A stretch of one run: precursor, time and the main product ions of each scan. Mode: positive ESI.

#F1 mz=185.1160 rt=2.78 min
mz = [81.0340,127.0921,151.1169,161.9767,163.1124,175.0530,185.1153]
RelativeIntensity = [6,12,7,8,16,9,100]

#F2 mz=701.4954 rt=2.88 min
mz = [350.2250,356.1953,382.2484,424.1357,542.6631,595.9967,599.2404,606.3448,608.9326,643.9019,644.0089,645.0061,659.2870,701.4901]
RelativeIntensity = [5,5,5,8,6,5,5,5,6,6,100,9,5,50]

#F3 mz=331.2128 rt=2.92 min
mz = [91.0529,188.1075,195.1219,198.0912,213.1174,216.1160,221.1305,231.1096,255.1134,282.1145,299.1110,301.1162,307.2267,331.2102]
RelativeIntensity = [9,6,7,5,4,7,7,6,13,15,8,12,8,100]

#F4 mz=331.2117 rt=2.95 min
mz = [103.0590,121.0137,181.0999,227.1833,241.0955,246.9677,252.1028,255.1189,274.0421,283.1106,291.1169,301.1186,329.1825,331.2108]
RelativeIntensity = [5,4,4,4,8,4,5,9,4,9,5,14,7,100]

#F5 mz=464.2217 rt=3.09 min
mz = [103.0392,151.1091,175.0420,243.1170,253.1931,257.9076,260.9417,288.1606,297.1272,297.2240,366.9319,403.6570,448.2441,464.2189]
RelativeIntensity = [7,7,6,8,10,7,7,10,15,8,8,9,7,100]

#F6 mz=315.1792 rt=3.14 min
mz = [135.0042,149.0629,151.1150,196.1352,212.8538,237.0942,256.1201,263.1445,271.1225,287.0674,291.2029,305.1497,315.1808]
RelativeIntensity = [7,8,8,6,4,9,6,6,10,5,5,7,100]

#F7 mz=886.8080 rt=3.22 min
mz = [102.0534,120.0800,129.1024,130.0644,136.0724,159.0907,226.1577,245.1319,373.2055,687.3608,786.4301,823.0574,866.9489,871.0603]
RelativeIntensity = [27,60,38,47,42,100,54,24,35,30,22,23,24,26]

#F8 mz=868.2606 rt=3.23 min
mz = [102.0547,120.0810,127.0877,129.1020,130.0654,136.0773,159.0945,171.1124,226.1586,374.2085,687.3692,688.3828,730.3502,859.9314]
RelativeIntensity = [65,36,48,52,100,43,61,34,54,31,32,34,31,30]

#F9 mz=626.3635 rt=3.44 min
mz = [414.2984,415.3030,541.0029,623.0326,624.0355]
RelativeIntensity = [15,4,7,100,42]

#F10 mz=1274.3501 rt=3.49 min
mz = [230.1071,292.1027,358.1783,826.3769,957.8658,1104.1799,1193.4016,1219.3878,1232.4584,1234.0393,1242.5752,1265.9512,1269.8500,1274.3346]
RelativeIntensity = [15,11,12,11,11,11,12,13,19,11,13,12,15,100]

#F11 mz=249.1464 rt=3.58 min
mz = [168.9408,180.9513,201.1693,225.0444,233.1243,249.1483]
RelativeIntensity = [5,3,4,6,5,100]

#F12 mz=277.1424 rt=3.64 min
mz = [101.0041,133.0995,138.9800,174.0077,184.0091,189.0115,192.1178,201.0520,219.0550,244.0719,259.1255,271.1171,275.2798,277.1432]
RelativeIntensity = [4,7,6,7,6,3,8,11,5,5,8,4,3,100]

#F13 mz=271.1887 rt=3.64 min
mz = [132.9909,149.1356,151.1053,151.1479,196.1470,253.1871,254.1829,255.1599,271.1889]
RelativeIntensity = [4,12,9,8,6,8,7,14,100]

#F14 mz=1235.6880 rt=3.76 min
mz = [168.0674,185.1649,248.1207,288.1538,416.2127,1224.3379,1229.5331,1230.4006,1232.9978,1233.1115,1233.2072,1233.3507,1233.4044,1233.7200]
RelativeIntensity = [28,24,32,31,56,25,27,33,100,76,33,32,33,45]

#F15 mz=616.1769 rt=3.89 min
mz = [128.9555,168.9728,208.9702,267.9405,274.9398,331.9543,333.9734,413.9739,493.1220,501.9269,523.9953,540.0086,557.1531,616.1757]
RelativeIntensity = [15,16,17,34,21,19,18,19,16,29,18,52,25,100]

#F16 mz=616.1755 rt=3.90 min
mz = [206.9662,267.9380,274.9343,286.1500,319.1861,332.9378,389.0114,450.8069,457.9964,477.9826,540.0166,557.1552,595.2975,616.1731]
RelativeIntensity = [8,10,13,7,7,15,8,8,9,10,9,32,8,100]

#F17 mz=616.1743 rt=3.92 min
mz = [164.9462,207.9890,254.9252,352.9394,393.9629,455.9686,497.1320,498.1530,556.1686,557.1591,558.1625,559.1608,614.1899,616.1774]
RelativeIntensity = [5,6,5,4,5,5,6,4,4,22,4,4,17,100]

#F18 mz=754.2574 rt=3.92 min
mz = [189.0937,286.1350,299.1398,300.1441,324.6612,450.1093,469.1330,513.1049,573.0391,584.2634,585.2628,586.2589,627.9990,736.2584]
RelativeIntensity = [9,15,86,20,8,25,11,10,8,100,35,11,9,15]

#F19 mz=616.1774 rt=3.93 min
mz = [189.1164,228.9775,289.9528,393.9646,455.9850,469.1797,471.2069,496.1538,498.1458,499.1527,557.1708,558.1464,614.1699,616.1776]
RelativeIntensity = [4,5,4,6,4,3,3,3,12,3,20,5,4,100]

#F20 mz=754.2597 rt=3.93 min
mz = [245.0438,282.1420,286.1277,299.1383,300.1356,301.1786,317.0997,450.1177,465.2147,468.1230,469.1353,584.2603,585.2397,587.2741]
RelativeIntensity = [10,11,14,64,13,11,13,22,12,11,11,100,14,10]

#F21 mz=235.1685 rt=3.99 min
mz = [98.9864,115.0351,176.0355,176.8699,212.9361,221.1187,235.1686]
RelativeIntensity = [7,8,5,7,13,7,100]

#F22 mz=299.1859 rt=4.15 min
mz = [147.0313,172.9751,188.9194,271.1402,282.2745,291.1547,299.1833]
RelativeIntensity = [13,12,17,6,8,12,100]

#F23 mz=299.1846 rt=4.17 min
mz = [139.1009,197.0567,197.0989,199.1154,213.1613,222.9465,239.1042,253.1813,255.1937,257.1138,262.2196,282.2803,289.1933,299.1828]
RelativeIntensity = [4,4,4,6,6,4,3,8,5,3,5,3,4,100]

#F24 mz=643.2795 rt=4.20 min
mz = [137.0593,255.9256,283.0095,361.2671,380.0832,385.2795,461.2214,544.0350,556.2983,584.1268,601.1016,641.2626,641.3115,643.2787]
RelativeIntensity = [15,12,17,13,11,13,12,13,12,13,20,22,13,100]

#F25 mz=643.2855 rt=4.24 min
mz = [206.8884,220.0371,261.0373,283.0229,329.0604,339.2876,385.2770,463.2343,464.2151,467.7139,510.2656,600.2378,626.9113,643.2861]
RelativeIntensity = [12,12,9,10,12,15,12,18,10,14,10,10,10,100]

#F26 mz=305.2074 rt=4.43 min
mz = [126.0215,166.1707,278.1975,283.9487,289.2239,303.1031,305.2085]
RelativeIntensity = [6,6,9,6,8,8,100]

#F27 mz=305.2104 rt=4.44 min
mz = [224.1077,242.2243,243.2310,262.1372,266.1616,274.0050,276.2436,303.1902,303.3231,305.2089]
RelativeIntensity = [3,3,2,4,4,3,3,5,2,100]

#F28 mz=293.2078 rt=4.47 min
mz = [132.9861,179.1140,183.0251,234.1183,249.1473,251.1646,264.8721,269.1031,275.0942,277.2115,281.9185]
RelativeIntensity = [34,33,64,28,47,100,50,41,59,43,69]

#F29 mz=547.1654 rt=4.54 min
mz = [281.7850,333.2865,361.2919,363.2433,435.1744,469.7138,480.1308,501.4005,527.1331,528.2264,529.1482,529.3559,545.3561,547.1586]
RelativeIntensity = [7,7,7,9,7,9,8,9,7,8,11,7,8,100]

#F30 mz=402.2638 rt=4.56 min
mz = [105.0674,133.0604,158.1002,189.1113,245.2305,272.1597,278.1165,283.2655,284.2704,287.1985,309.1649,357.2669,400.2035,402.2664]
RelativeIntensity = [9,10,12,11,9,13,10,26,19,10,9,15,14,100]

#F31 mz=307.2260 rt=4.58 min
mz = [151.1120,216.8559,239.0920,244.1399,266.8254,273.2204,284.9756,291.2388,305.1575,305.1855,305.2468,307.2237]
RelativeIntensity = [11,6,8,10,6,5,7,10,10,9,5,100]

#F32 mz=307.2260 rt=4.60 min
mz = [83.0844,95.0820,135.0049,214.1703,223.1207,242.9572,245.9390,304.9188,305.2242,307.2262]
RelativeIntensity = [11,10,9,14,12,5,9,9,5,100]

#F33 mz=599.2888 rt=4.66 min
mz = [81.0703,230.0778,257.1283,279.2371,301.1421,313.0950,313.1544,314.1524,429.9948,501.2079,522.3335,543.2384,563.3154,577.0421]
RelativeIntensity = [9,10,8,9,9,9,100,20,11,8,9,9,8,8]

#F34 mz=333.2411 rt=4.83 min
mz = [240.0805,278.8706,331.3017,333.2408]
RelativeIntensity = [7,8,5,100]

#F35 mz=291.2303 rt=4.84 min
mz = [175.1465,221.1319,240.1061,248.0033,261.1485,291.2304]
RelativeIntensity = [4,4,6,7,6,100]

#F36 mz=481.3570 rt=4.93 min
mz = [117.0660,277.2126,277.9697,335.2627,339.2574,363.3205,401.3424,415.3651,427.3006,447.3438,460.3386,463.3922,479.3695,481.3512]
RelativeIntensity = [9,15,9,9,22,10,21,10,16,10,9,10,28,100]

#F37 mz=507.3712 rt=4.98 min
mz = [193.1602,197.1327,213.1653,225.1528,227.1268,275.1656,284.1976,319.2339,339.2540,423.8247,445.3754,492.3593,505.3461,507.3757]
RelativeIntensity = [7,6,6,7,12,8,7,7,7,8,8,8,34,100]

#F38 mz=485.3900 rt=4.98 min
mz = [151.1209,171.1409,201.1599,299.2539,307.2659,309.2809,344.2993,405.3400,424.3577,431.3528,432.3711,449.3620,465.3085,467.3693]
RelativeIntensity = [43,100,51,53,51,57,43,55,43,65,45,73,43,78]

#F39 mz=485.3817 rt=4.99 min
mz = [278.2309,281.0416,281.2469,291.2307,357.2809,423.3540,429.3459,438.0175,447.3456,464.3036,465.3575,467.3733,468.3704,483.3669]
RelativeIntensity = [54,45,75,54,53,84,100,45,69,57,45,59,58,56]

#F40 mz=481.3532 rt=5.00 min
mz = [123.1208,169.1190,180.1118,291.2328,321.2398,337.2174,339.2535,423.3614,429.3442,463.3480,465.3527,479.2964,479.3450,481.3503]
RelativeIntensity = [5,5,5,9,5,6,14,8,7,6,9,4,16,100]

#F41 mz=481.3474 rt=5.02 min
mz = [129.0553,173.0088,263.2353,264.2792,339.2534,363.0577,380.9663,390.7933,428.8037,467.3698,478.3785,479.3385,479.3680,481.3463]
RelativeIntensity = [11,13,15,10,24,10,12,12,12,23,11,29,24,100]

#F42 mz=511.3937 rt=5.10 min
mz = [158.9648,227.1252,245.2299,281.2541,317.2462,339.2578,349.3112,455.3630,457.3719,473.3589,491.3744,493.4058,494.3988,509.3839]
RelativeIntensity = [11,14,15,13,11,11,14,11,12,10,11,13,16,100]

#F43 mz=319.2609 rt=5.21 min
mz = [97.0991,248.1297,265.2538,283.2517,287.1485,304.0853,306.6768,317.1900,319.2614]
RelativeIntensity = [7,11,13,8,6,9,9,9,100]

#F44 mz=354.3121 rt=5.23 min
mz = [75.0231,89.0415,101.0427,111.0565,113.0775,147.0850,153.1037,251.2682,288.1363,296.2806,309.2777,313.2914,331.3058,332.3051]
RelativeIntensity = [16,13,19,13,14,11,11,11,11,11,15,16,100,31]

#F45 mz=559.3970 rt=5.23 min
mz = [105.0720,121.0263,157.1216,200.1760,265.2520,321.2765,325.8885,374.0795,417.3003,473.4279,493.2605,527.3565,557.3871,559.3970]
RelativeIntensity = [10,9,7,7,8,7,7,7,8,7,9,8,79,100]

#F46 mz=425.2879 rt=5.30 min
mz = [171.1187,223.1621,256.0864,263.1976,281.1413,301.2258,331.1458,363.2823,369.2899,387.3315,405.3040,407.3601,423.2418,425.2849]
RelativeIntensity = [8,8,7,7,11,8,8,7,7,8,9,9,14,100]

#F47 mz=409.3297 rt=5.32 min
mz = [95.0847,151.1095,155.1043,157.1246,181.1219,198.9358,212.1768,235.1699,259.2393,271.1322,279.2327,391.3314,393.3376,409.3283]
RelativeIntensity = [4,4,3,3,4,3,3,4,5,4,3,3,5,100]

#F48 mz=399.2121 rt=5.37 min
mz = [97.0996,98.1040,109.0968,133.9737,137.0357,283.2567,299.2538,301.2183,350.1960,363.3663,378.0021,379.3096,381.3125,399.2150]
RelativeIntensity = [9,9,10,11,14,10,9,10,9,9,12,11,17,100]

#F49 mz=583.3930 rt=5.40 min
mz = [143.1438,277.2172,300.9046,306.1696,324.1855,499.2838,511.3463,526.4019,558.0100,565.3984,566.3961,581.3712,581.4224,583.3944]
RelativeIntensity = [18,27,21,18,15,18,15,17,24,80,21,45,15,100]

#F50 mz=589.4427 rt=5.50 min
mz = [234.1320,279.2347,311.2171,337.2365,339.2514,361.2292,389.3413,555.4526,557.4560,573.4523,586.4123,587.4294,587.5459,589.4401]
RelativeIntensity = [5,18,7,6,6,5,5,7,8,11,11,27,84,100]

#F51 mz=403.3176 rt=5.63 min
mz = [119.0871,140.9027,153.1658,216.8899,229.1940,264.2021,318.0504,320.8347,347.2542,347.3208,384.3752,387.3335,401.0667,401.1436]
RelativeIntensity = [41,100,98,68,73,68,39,49,54,44,54,41,85,51]

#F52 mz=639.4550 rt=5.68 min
mz = [137.1344,170.9915,261.1447,307.1569,359.2242,430.3323,544.2769,620.8939,635.1058,636.3658,636.4812,637.4371,637.4975,639.4514]
RelativeIntensity = [9,8,11,8,9,8,8,12,8,16,18,24,100,54]

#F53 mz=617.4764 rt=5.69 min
mz = [335.2184,337.2363,339.2473,477.9824,540.0083,614.4438,615.4603,617.4749]
RelativeIntensity = [5,8,4,3,6,3,77,100]

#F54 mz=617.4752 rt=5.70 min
mz = [337.2371,339.2458,540.0054,558.0193,615.4614,617.4752]
RelativeIntensity = [9,4,3,3,67,100]

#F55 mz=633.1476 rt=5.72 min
mz = [281.2424,299.0804,300.2526,355.0444,357.0601,358.2732,371.0964,373.0989,447.1285,517.3124,630.4435,631.4034,631.4565,633.1516]
RelativeIntensity = [6,7,4,6,6,4,7,12,8,4,6,6,23,100]

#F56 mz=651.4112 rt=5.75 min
mz = [223.0661,279.2316,283.1108,315.1140,371.1736,373.1731,391.2203,392.2113,615.4468,648.4678,649.3973,649.4224,649.5076,651.4135]
RelativeIntensity = [13,31,17,14,34,41,14,21,15,40,14,19,24,100]

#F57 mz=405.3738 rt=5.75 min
mz = [138.1354,149.1376,171.1391,175.1510,221.0950,233.2304,251.1962,279.2371,293.2517,321.2630,359.2178,388.3607,403.2863,405.3773]
RelativeIntensity = [8,9,8,7,9,7,8,8,10,8,10,9,8,100]

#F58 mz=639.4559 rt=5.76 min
mz = [248.0705,306.0959,323.1057,359.2188,360.2213,361.2353,635.4961,636.1542,636.4235,636.4893,637.3860,637.4398,637.4817,639.4562]
RelativeIntensity = [3,3,6,22,7,8,3,3,3,6,6,9,7,100]

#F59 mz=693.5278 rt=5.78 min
mz = [339.2481,411.2697,413.2883,544.9072,591.1462,593.1512,644.4117,651.4156,654.1518,654.4005,691.3986,691.4511,691.5181,693.5321]
RelativeIntensity = [4,5,27,3,4,3,8,4,5,4,3,5,14,100]

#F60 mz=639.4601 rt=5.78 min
mz = [293.2519,358.2124,359.2176,369.0903,375.2822,506.1158,621.4343,635.8870,636.3941,636.4965,637.1496,637.4457,637.5140,639.4594]
RelativeIntensity = [5,4,41,4,4,4,6,4,7,9,5,13,12,100]

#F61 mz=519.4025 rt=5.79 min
mz = [103.0659,194.9980,230.8074,239.1631,240.1624,247.1663,303.2309,304.2379,377.2636,377.3405,391.3531,487.4099,517.3871,519.4074]
RelativeIntensity = [5,6,5,100,23,5,25,7,9,6,9,5,13,97]

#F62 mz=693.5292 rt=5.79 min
mz = [140.0645,240.1673,294.1698,377.2752,413.2916,462.3653,587.2104,629.2724,644.4166,645.4180,646.4228,655.4149,661.4297,693.5295]
RelativeIntensity = [4,4,4,4,11,4,4,4,15,4,7,10,9,100]

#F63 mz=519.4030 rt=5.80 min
mz = [106.0817,115.0380,159.1218,211.1688,239.1646,240.1702,264.0018,303.2316,376.1006,429.3073,503.4189,505.4322,517.3860,519.4040]
RelativeIntensity = [6,7,6,7,90,19,8,32,7,6,13,9,15,100]

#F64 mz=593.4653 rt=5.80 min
mz = [139.1116,185.1205,279.2337,291.2308,339.2497,391.3557,405.3719,435.3469,463.3776,559.4719,575.4678,577.4835,578.4834,591.4602]
RelativeIntensity = [16,17,45,15,17,20,33,49,16,93,16,87,30,100]

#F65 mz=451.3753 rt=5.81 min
mz = [81.0687,99.0819,123.1211,197.1566,229.1919,249.2612,265.2114,313.2026,348.3092,405.3718,436.4347,449.2137,449.3825,451.3730]
RelativeIntensity = [5,5,5,4,6,5,5,5,6,4,5,4,8,100]

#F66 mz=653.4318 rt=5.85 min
mz = [189.0056,199.0272,371.1706,372.1748,373.1731,375.1807,391.1997,392.2071,393.1970,615.4540,619.4244,650.4931,651.3995,651.5065]
RelativeIntensity = [13,15,67,23,67,25,100,36,32,52,24,14,23,24]

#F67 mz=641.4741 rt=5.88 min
mz = [124.0853,343.0818,343.1465,359.2170,361.2307,362.2379,393.6997,421.3632,529.9895,605.4099,638.4431,639.4075,639.4592,641.4656]
RelativeIntensity = [11,9,10,16,63,18,12,9,9,9,9,13,79,100]

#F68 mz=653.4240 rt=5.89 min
mz = [371.1771,373.1912,374.1913,389.1846,391.2002,392.1995,393.1965,394.1966,395.1957,615.4545,619.4415,621.4438,651.4200,653.4316]
RelativeIntensity = [35,31,12,29,100,38,47,17,12,25,32,14,62,63]

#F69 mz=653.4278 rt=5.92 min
mz = [281.2588,371.1716,373.1914,374.1953,375.1962,391.2007,392.2006,393.1970,395.1874,615.4531,619.4222,651.4168,651.5191,653.4271]
RelativeIntensity = [6,24,23,13,11,100,17,42,8,11,7,29,7,43]

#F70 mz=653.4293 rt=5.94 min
mz = [263.2382,281.2526,371.1733,372.1862,373.1828,374.1946,375.1813,390.1826,391.1978,392.2014,393.1936,615.4503,651.4175,653.4311]
RelativeIntensity = [9,12,33,12,34,27,23,11,100,42,39,13,11,39]

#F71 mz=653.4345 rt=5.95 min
mz = [207.1805,299.2585,371.1734,373.1903,374.1943,389.1840,391.2004,392.2079,393.1996,615.4617,616.4626,651.4190,651.5401,653.4255]
RelativeIntensity = [8,23,21,30,11,15,100,12,71,11,12,17,9,67]

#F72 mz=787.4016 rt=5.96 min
mz = [184.0725,337.2421,339.2582,487.0473,617.4830,618.4777,619.4941,619.5689,620.4913,621.4492,621.4919,622.5093,641.4745,663.4398]
RelativeIntensity = [4,4,16,4,18,9,100,5,36,5,12,5,6,5]

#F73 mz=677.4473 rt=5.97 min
mz = [359.2162,361.2328,362.2349,558.1568,619.4912,620.4177,638.4449,639.4554,640.4588,641.3339,641.4692,642.4727,643.4278,643.4828]
RelativeIntensity = [20,49,7,5,6,6,6,18,5,6,100,50,5,10]

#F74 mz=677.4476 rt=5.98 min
mz = [165.0347,361.2330,362.2409,621.4426,639.4545,641.4755,641.5423,642.4706,643.4769,675.4258,675.4806,677.4554]
RelativeIntensity = [4,31,10,4,13,100,4,24,14,7,5,6]

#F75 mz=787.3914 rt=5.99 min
mz = [510.3892,617.4796,618.4777,619.4921,620.4940,621.4995,637.4497,662.4322,693.3624]
RelativeIntensity = [5,24,6,100,62,16,6,5,4]

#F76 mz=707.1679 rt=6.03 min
mz = [114.0638,223.0785,224.0608,266.9981,299.0624,355.0722,371.0999,373.1025,430.0889,447.1175,595.4240,675.3983,703.4197,707.1691]
RelativeIntensity = [2,5,2,3,4,4,5,7,3,5,3,3,2,100]

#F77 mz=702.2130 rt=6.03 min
mz = [223.0684,266.9971,299.0632,341.0123,355.0712,356.0735,359.0300,371.1053,372.1025,445.1212,446.1209,447.1216,663.4559,664.4636]
RelativeIntensity = [19,28,31,20,100,21,24,98,16,25,23,23,88,20]

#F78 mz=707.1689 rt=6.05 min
mz = [224.0622,281.0508,300.0620,315.1946,355.0753,357.0672,359.0530,371.1051,372.1115,373.1007,431.0880,447.1304,703.4988,707.1693]
RelativeIntensity = [2,3,3,2,3,2,2,3,4,6,5,2,2,100]

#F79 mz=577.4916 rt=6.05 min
mz = [123.1158,295.2268,391.3599,392.3614,447.3441,523.4394,543.4767,559.4703,560.4791,561.4880,574.4408,575.4248,575.4669,575.5169]
RelativeIntensity = [31,20,36,29,23,23,42,100,98,31,21,34,38,24]

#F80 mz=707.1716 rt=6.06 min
mz = [101.0559,225.0528,355.0763,356.0718,357.0666,373.0960,374.0959,429.0808,430.0947,447.1228,641.4658,643.4377,704.4598,707.1678]
RelativeIntensity = [3,3,5,5,3,7,4,3,3,3,3,4,4,100]

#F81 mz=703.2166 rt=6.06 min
mz = [167.0538,223.0657,341.0177,355.0702,357.0736,359.0272,371.1049,372.1098,431.0800,445.1289,446.1116,663.4594,664.4629,665.4617]
RelativeIntensity = [40,70,40,72,54,36,100,51,33,69,34,68,60,37]

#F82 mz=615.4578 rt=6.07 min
mz = [97.0997,239.2074,249.9938,282.2473,299.2587,320.2348,337.2353,339.2549,340.2565,376.2191,449.4009,559.5379,613.4411,615.4607]
RelativeIntensity = [10,10,10,10,13,15,57,100,17,11,11,11,27,100]

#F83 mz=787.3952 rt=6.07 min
mz = [260.1617,339.2500,340.2480,371.1653,530.4949,559.5095,617.4429,617.4925,619.4886,620.4944,621.4515,621.4984,641.4730,663.4456]
RelativeIntensity = [4,13,7,7,4,8,5,7,100,33,6,9,4,7]

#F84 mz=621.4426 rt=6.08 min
mz = [339.2529,340.2552,477.9896,540.0038,558.0229,619.4897]
RelativeIntensity = [27,6,4,13,4,100]

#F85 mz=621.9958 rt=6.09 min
mz = [267.9467,339.2513,340.2559,413.9770,455.9836,475.9998,477.9885,540.0087,541.0060,558.0145,619.4906,620.4943]
RelativeIntensity = [4,31,6,8,4,8,12,33,5,11,100,48]

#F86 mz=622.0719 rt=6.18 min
mz = [243.9412,269.9936,331.9549,339.2524,340.2572,393.9729,413.9726,415.9731,477.9906,540.0065,541.0045,558.0164,619.4897,620.4943]
RelativeIntensity = [6,5,8,45,9,11,13,7,15,46,5,11,100,45]

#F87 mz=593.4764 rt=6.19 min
mz = [139.1115,173.1383,254.8215,310.3113,311.3124,317.2100,319.2209,327.3411,337.2354,339.2575,555.5139,590.4836,591.4539,593.4792]
RelativeIntensity = [8,8,8,24,9,9,20,25,23,13,8,17,69,100]

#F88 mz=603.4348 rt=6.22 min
mz = [181.0831,184.8929,235.2022,312.8311,319.2200,346.2094,358.1390,454.1798,464.7794,535.9940,600.4744,601.4281,601.4828,603.4435]
RelativeIntensity = [15,16,15,13,14,12,12,12,15,12,15,14,100,33]

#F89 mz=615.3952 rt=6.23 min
mz = [80.9465,139.0762,195.1405,281.2555,335.1672,337.2382,338.2815,339.2491,342.7678,389.9776,483.2684,520.8050,577.3403,612.8533]
RelativeIntensity = [20,20,19,21,40,100,30,60,24,29,29,22,25,22]

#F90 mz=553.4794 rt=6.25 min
mz = [109.1013,159.1128,255.2309,298.3475,371.7981,489.4700,490.4626,491.4729,499.4560,508.0040,518.4549,550.6296,551.5116,551.6273]
RelativeIntensity = [8,6,8,5,6,12,7,7,8,5,8,100,7,61]

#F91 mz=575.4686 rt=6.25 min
mz = [189.1687,193.1970,261.2223,261.2552,279.2399,286.7970,435.3511,441.3707,485.8969,559.4731,561.4896,573.4509,573.5050,575.4625]
RelativeIntensity = [6,6,6,7,7,7,6,8,8,11,8,14,21,100]

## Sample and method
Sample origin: Homo sapiens
MS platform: maXis
Preparation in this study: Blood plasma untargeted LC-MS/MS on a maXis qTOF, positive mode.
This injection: method: LC-MS/MS positive mode maXis; treatment: probe drugs (omeprazole, dextromethorphan, caffeine, midazolam); time: 030 min after dosing; material: blood plasma; clinical group: before antibiotics
Data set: INN - Drug Metabolism Blood
Keywords: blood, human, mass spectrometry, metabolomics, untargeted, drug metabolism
